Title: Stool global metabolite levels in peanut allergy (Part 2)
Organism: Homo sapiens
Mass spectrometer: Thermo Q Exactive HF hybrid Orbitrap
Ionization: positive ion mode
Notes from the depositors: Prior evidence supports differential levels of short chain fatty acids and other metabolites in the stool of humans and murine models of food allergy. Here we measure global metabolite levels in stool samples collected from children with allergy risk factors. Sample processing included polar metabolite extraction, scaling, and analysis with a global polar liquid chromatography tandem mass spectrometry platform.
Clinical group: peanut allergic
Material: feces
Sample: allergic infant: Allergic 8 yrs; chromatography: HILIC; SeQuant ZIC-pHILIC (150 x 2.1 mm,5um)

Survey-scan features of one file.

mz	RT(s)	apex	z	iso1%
238.071	263	3.4e5	-	-
326.162	263	1.4e5	-	-
154.087	265	2.7e5	-	-
118.087	266	4.0e5	-	-
240.088	266	1.6e5	-	-
230.158	267	2.4e5	-	-
95.061	267	2.4e5	-	-
132.102	267	2.1e5	-	-
127.087	268	7.9e5	-	-
323.160	268	7.0e5	-	-
232.108	268	2.9e5	-	-
230.102	268	1.8e5	-	-
172.108	268	1.5e5	-	-
237.124	268	1.4e5	-	-
210.124	268	1.4e5	-	-
325.177	270	6.3e5	-	-
181.097	270	6.0e5	-	-
88.076	270	6.0e5	-	-
216.123	270	4.7e5	-	-
225.087	270	3.1e5	-	-
261.145	270	2.3e5	-	-
218.103	270	1.7e5	-	-
224.091	270	1.5e5	-	-
156.114	270	1.4e5	-	-
323.160	271	6.6e5	-	-
159.113	272	6.1e5	-	-
171.066	272	1.7e5	-	-
130.087	272	1.6e5	-	-
306.120	272	1.4e5	-	-
231.134	273	3.1e5	-	-
240.135	273	2.7e5	-	-
306.117	273	1.6e5	-	-
152.129	273	1.6e5	-	-
140.035	273	1.4e5	-	-
228.123	275	3.7e5	-	-
236.184	275	3.0e5	-	-
227.103	275	1.6e5	-	-
398.340	275	1.5e5	-	-
334.166	276	3.9e5	-	-
382.148	276	3.1e5	-	-
240.135	276	2.9e5	-	-
246.171	276	2.8e5	-	-
144.066	276	2.6e5	-	-
369.110	276	2.5e5	-	-
369.113	276	2.3e5	-	-
230.103	276	2.1e5	-	-
196.108	276	2.0e5	-	-
224.092	276	1.9e5	-	-
231.160	276	1.7e5	-	-
237.123	276	1.5e5	-	-
214.108	277	7.0e5	-	-
191.046	277	5.2e5	-	-
204.069	277	4.2e5	-	-
227.092	277	1.4e5	-	-
334.163	278	3.5e5	-	-
203.092	278	2.6e5	-	-
224.128	278	2.2e5	-	-
236.103	278	2.1e5	-	-
310.166	278	1.7e5	-	-
217.119	278	1.5e5	-	-
249.123	278	1.5e5	-	-
233.915	278	1.4e5	-	-
238.108	280	3.4e5	-	-
231.134	280	2.8e5	-	-
190.087	280	2.3e5	-	-
221.092	280	2.0e5	-	-
398.344	280	1.5e5	-	-
230.140	280	1.4e5	-	-
167.093	280	1.4e5	-	-
273.075	280	1.3e5	-	-
308.150	281	7.6e5	-	-
142.087	281	3.7e5	-	-
243.134	281	2.4e5	-	-
235.108	281	1.9e5	-	-
236.104	281	1.9e5	-	-
123.056	282	6.8e5	-	-
210.113	282	6.2e5	-	-
201.124	282	4.4e5	-	-
239.102	282	2.4e5	-	-
208.097	282	1.5e5	-	-
255.170	284	5.4e5	1	15
324.145	284	3.5e5	-	-
382.151	284	3.4e5	-	-
200.056	284	3.0e5	-	-
113.071	284	2.7e5	-	-
195.113	284	2.5e5	-	-
209.092	284	1.9e5	-	-
223.108	284	1.7e5	-	-
234.123	284	1.6e5	-	-
227.128	284	1.4e5	-	-
176.092	285	8.0e5	-	-
243.098	285	6.8e5	-	-
238.107	285	3.1e5	-	-
114.055	285	1.8e5	-	-
254.151	285	1.7e5	-	-
235.119	286	3.7e5	-	-
236.184	286	3.0e5	-	-
234.124	286	1.9e5	-	-
140.071	289	8.4e5	-	-
232.155	289	4.7e5	-	-
157.098	289	3.5e5	-	-
243.134	289	2.7e5	-	-
224.092	289	2.2e5	-	-
251.138	289	2.2e5	-	-
241.118	289	1.9e5	-	-
254.149	289	1.7e5	-	-
236.095	289	1.7e5	-	-
273.077	289	1.5e5	-	-
238.144	289	1.3e5	-	-
171.077	290	2.8e5	-	-
97.040	290	2.8e5	-	-
235.120	290	2.2e5	-	-
189.076	290	2.0e5	-	-
184.108	290	1.8e5	-	-
201.095	290	1.4e5	-	-
128.107	292	1.6e5	-	-
209.093	292	1.4e5	-	-
151.097	293	8.7e5	-	-
171.113	293	6.1e5	-	-
308.150	293	4.1e5	-	-
167.093	293	4.1e5	-	-
256.117	293	2.3e5	-	-
230.158	293	2.2e5	-	-
263.140	293	2.2e5	-	-
224.128	293	2.2e5	-	-
234.134	293	2.1e5	-	-
273.097	293	2.1e5	-	-
288.192	293	1.9e5	-	-
204.087	293	1.5e5	-	-
472.284	293	1.5e5	-	-
281.195	293	1.4e5	-	-
220.118	293	1.3e5	-	-
257.149	293	1.3e5	-	-
168.123	295	5.8e5	-	-
323.161	295	4.6e5	-	-
269.174	295	2.2e5	-	-
251.140	295	2.2e5	-	-
250.128	295	1.7e5	-	-
152.128	295	1.5e5	-	-
230.139	295	1.4e5	-	-
268.119	295	1.4e5	-	-
218.103	296	2.4e5	-	-
231.159	296	2.2e5	-	-
132.102	296	1.8e5	-	-
273.128	296	1.8e5	-	-
213.149	298	3.3e5	-	-
195.138	298	2.6e5	-	-
236.095	298	1.8e5	-	-
310.149	298	1.4e5	-	-
202.108	299	5.7e5	-	-
218.048	299	3.2e5	-	-
204.143	299	2.7e5	-	-
253.093	299	1.6e5	-	-
200.140	299	1.5e5	-	-
183.066	299	1.5e5	-	-
168.077	300	4.1e5	-	-
248.186	300	4.1e5	-	-
269.176	300	2.4e5	-	-
273.098	300	2.3e5	-	-
126.055	300	2.1e5	-	-
273.125	300	1.9e5	-	-
224.092	300	1.8e5	-	-
247.128	300	1.5e5	-	-
162.113	300	1.4e5	-	-
104.071	302	5.6e5	-	-
255.171	302	3.1e5	-	-
243.134	302	2.8e5	-	-
304.185	302	1.9e5	-	-
135.117	302	1.4e5	-	-
248.185	303	4.0e5	-	-
198.113	303	3.1e5	-	-
137.071	303	2.7e5	-	-
238.129	303	2.4e5	-	-
214.119	303	2.3e5	-	-
252.124	303	2.2e5	-	-
222.087	303	2.0e5	-	-
282.135	303	1.9e5	-	-
235.108	303	1.7e5	-	-
223.108	303	1.6e5	-	-
217.108	303	1.4e5	-	-
237.124	303	1.4e5	-	-
232.108	304	2.9e5	-	-
218.102	304	2.8e5	-	-
239.103	304	2.2e5	-	-
222.076	304	2.2e5	-	-
249.124	304	2.2e5	-	-
295.167	304	2.0e5	-	-
254.138	304	1.9e5	-	-
228.159	305	2.4e5	-	-
238.118	305	1.9e5	-	-
154.070	305	1.8e5	-	-
470.263	307	7.8e5	1	37
150.059	307	1.5e5	-	-
102.092	308	4.3e5	-	-
254.101	308	2.9e5	-	-
232.155	308	2.6e5	-	-
222.088	308	1.9e5	-	-
283.108	308	1.8e5	-	-
212.129	308	1.6e5	-	-
292.140	308	1.4e5	-	-
182.093	309	4.1e5	-	-
188.038	309	2.1e5	-	-
295.164	309	1.7e5	-	-
296.114	309	1.6e5	-	-
206.103	311	4.4e5	-	-
318.146	311	3.8e5	-	-
236.184	311	3.3e5	-	-
244.118	311	3.2e5	-	-
251.103	311	2.3e5	-	-
256.154	311	2.2e5	-	-
314.182	311	1.5e5	-	-
294.135	311	1.5e5	-	-
238.144	311	1.5e5	-	-
506.282	311	1.4e5	-	-
468.252	312	5.0e5	-	-
173.081	312	4.9e5	-	-
246.133	312	4.2e5	-	-
234.134	312	3.7e5	-	-
471.266	312	2.2e5	-	-
254.139	312	2.1e5	-	-
249.124	312	1.8e5	-	-
304.128	312	1.5e5	-	-
183.077	313	7.6e5	-	-
468.248	313	6.1e5	-	-
246.134	313	5.3e5	-	-
227.150	313	5.0e5	-	-
227.139	313	3.7e5	-	-
215.055	313	3.4e5	-	-
318.143	313	3.4e5	-	-
192.123	313	3.4e5	-	-
307.247	313	3.1e5	-	-
301.117	313	2.3e5	-	-
202.144	313	2.1e5	-	-
224.092	313	2.1e5	-	-
174.149	313	1.9e5	-	-
248.114	313	1.8e5	-	-
238.128	313	1.7e5	-	-
272.123	313	1.7e5	-	-
232.155	313	1.6e5	-	-
506.280	313	1.6e5	-	-
304.130	313	1.6e5	-	-
264.107	313	1.6e5	-	-
304.299	313	1.3e5	-	-
288.143	314	3.1e5	-	-
283.109	314	2.1e5	-	-
213.149	314	1.8e5	-	-
301.120	314	1.6e5	-	-
184.097	316	8.5e5	-	-
206.093	316	7.7e5	-	-
234.134	316	3.5e5	-	-
191.092	316	3.4e5	-	-
240.135	316	3.1e5	-	-
256.155	316	2.3e5	-	-
217.119	316	2.1e5	-	-
166.087	316	1.9e5	-	-
155.071	316	1.8e5	-	-
274.129	316	1.8e5	-	-
296.111	316	1.6e5	-	-
201.076	316	1.5e5	-	-
252.108	317	5.4e5	-	-
202.180	317	5.2e5	-	-
226.071	317	4.4e5	-	-
150.078	317	3.6e5	-	-
215.055	317	3.4e5	-	-
180.066	317	3.3e5	-	-
132.102	317	3.1e5	-	-
299.170	317	3.0e5	-	-
240.134	317	2.8e5	-	-
231.084	317	2.4e5	-	-
212.128	317	2.3e5	-	-
267.134	317	2.1e5	-	-
208.118	317	1.9e5	-	-
296.161	317	1.8e5	-	-
251.102	317	1.8e5	-	-
98.061	317	1.4e5	-	-
235.108	317	1.4e5	-	-
146.081	319	8.7e5	-	-
190.050	319	6.7e5	-	-
235.119	319	6.5e5	-	-
229.119	319	6.1e5	-	-
252.110	319	4.8e5	-	-
225.087	319	4.5e5	-	-
227.140	319	3.4e5	-	-
288.145	319	3.3e5	-	-
324.143	319	3.1e5	-	-
307.245	319	2.8e5	-	-
237.098	319	2.6e5	-	-
213.087	319	2.5e5	-	-
273.146	319	1.9e5	-	-
470.227	319	1.7e5	-	-
195.123	319	1.7e5	-	-
259.075	319	1.6e5	-	-
469.255	319	1.6e5	-	-
86.097	319	1.5e5	-	-
314.180	319	1.5e5	-	-
195.076	319	1.4e5	-	-
170.093	320	7.3e5	-	-
124.064	320	6.6e5	-	-
198.076	320	5.3e5	-	-
226.072	320	4.7e5	-	-
140.071	320	4.0e5	-	-
321.146	320	3.0e5	-	-
250.118	320	2.0e5	-	-
188.129	320	1.8e5	-	-
272.125	320	1.7e5	-	-
280.119	320	1.4e5	-	-
134.082	322	3.1e5	-	-
146.981	322	1.9e5	-	-
325.224	322	1.9e5	-	-
470.232	322	1.7e5	-	-
250.120	323	2.4e5	-	-
123.712	323	1.8e5	-	-
215.091	323	1.8e5	-	-
473.250	323	1.7e5	-	-
124.368	323	1.5e5	-	-
254.114	323	1.4e5	-	-
148.097	324	4.9e5	-	-
242.048	324	4.8e5	-	-
216.087	324	4.2e5	-	-
215.103	324	2.4e5	-	-
228.123	324	2.2e5	-	-
238.119	324	2.0e5	-	-
234.152	324	1.9e5	-	-
124.089	324	1.9e5	-	-
259.076	324	1.8e5	-	-
130.087	324	1.8e5	-	-
124.054	324	1.6e5	-	-
200.128	324	1.5e5	-	-
335.160	324	1.4e5	-	-
218.085	324	1.3e5	-	-
124.064	326	9.0e5	-	-
197.129	326	4.4e5	-	-
228.159	326	4.4e5	-	-
243.135	326	3.1e5	-	-
218.138	326	3.1e5	-	-
138.055	326	2.7e5	-	-
237.099	326	2.7e5	-	-
253.119	326	2.5e5	-	-
217.119	326	2.4e5	-	-
253.156	326	2.3e5	-	-
208.061	326	2.2e5	-	-
209.093	326	2.2e5	-	-
325.220	326	2.1e5	-	-
231.106	326	2.1e5	-	-
270.146	326	2.0e5	-	-
265.119	326	1.8e5	-	-
221.092	326	1.7e5	-	-
124.026	326	1.6e5	-	-
201.112	326	1.5e5	-	-
228.070	326	1.5e5	-	-
243.098	326	1.4e5	-	-
166.073	327	3.8e5	-	-
244.119	327	3.8e5	-	-
160.133	327	2.4e5	-	-
234.086	327	2.1e5	-	-
202.144	327	2.0e5	-	-
264.107	327	1.7e5	-	-
74.097	327	1.7e5	-	-
220.108	327	1.6e5	-	-
284.150	327	1.6e5	-	-
292.138	327	1.6e5	-	-
186.096	327	1.5e5	-	-
212.129	327	1.4e5	-	-
196.097	328	8.6e5	-	-
212.103	328	7.8e5	-	-
472.246	328	7.5e5	1	32
165.066	328	7.4e5	-	-
223.119	328	5.8e5	-	-
299.172	328	3.4e5	-	-
253.154	328	3.2e5	-	-
321.143	328	3.1e5	-	-
181.072	328	2.6e5	-	-
230.159	328	2.1e5	-	-
237.124	328	2.0e5	-	-
234.088	328	1.9e5	-	-
318.153	328	1.9e5	-	-
458.293	328	1.8e5	-	-
369.247	328	1.8e5	-	-
243.117	328	1.6e5	-	-
242.150	328	1.6e5	-	-
112.076	328	1.5e5	-	-
113.060	328	1.5e5	-	-
185.129	328	1.4e5	-	-
298.127	330	5.8e5	-	-
250.181	330	3.4e5	-	-
241.089	330	3.0e5	-	-
125.071	330	3.0e5	-	-
336.164	330	2.6e5	-	-
247.130	330	2.5e5	-	-
260.150	330	2.4e5	-	-
336.168	330	2.3e5	-	-
138.055	330	2.2e5	-	-
458.288	330	2.1e5	-	-
253.117	330	2.0e5	-	-
318.156	330	2.0e5	-	-
214.144	330	2.0e5	-	-
284.148	330	1.8e5	-	-
262.128	330	1.8e5	-	-
265.119	330	1.7e5	-	-
316.186	330	1.6e5	-	-
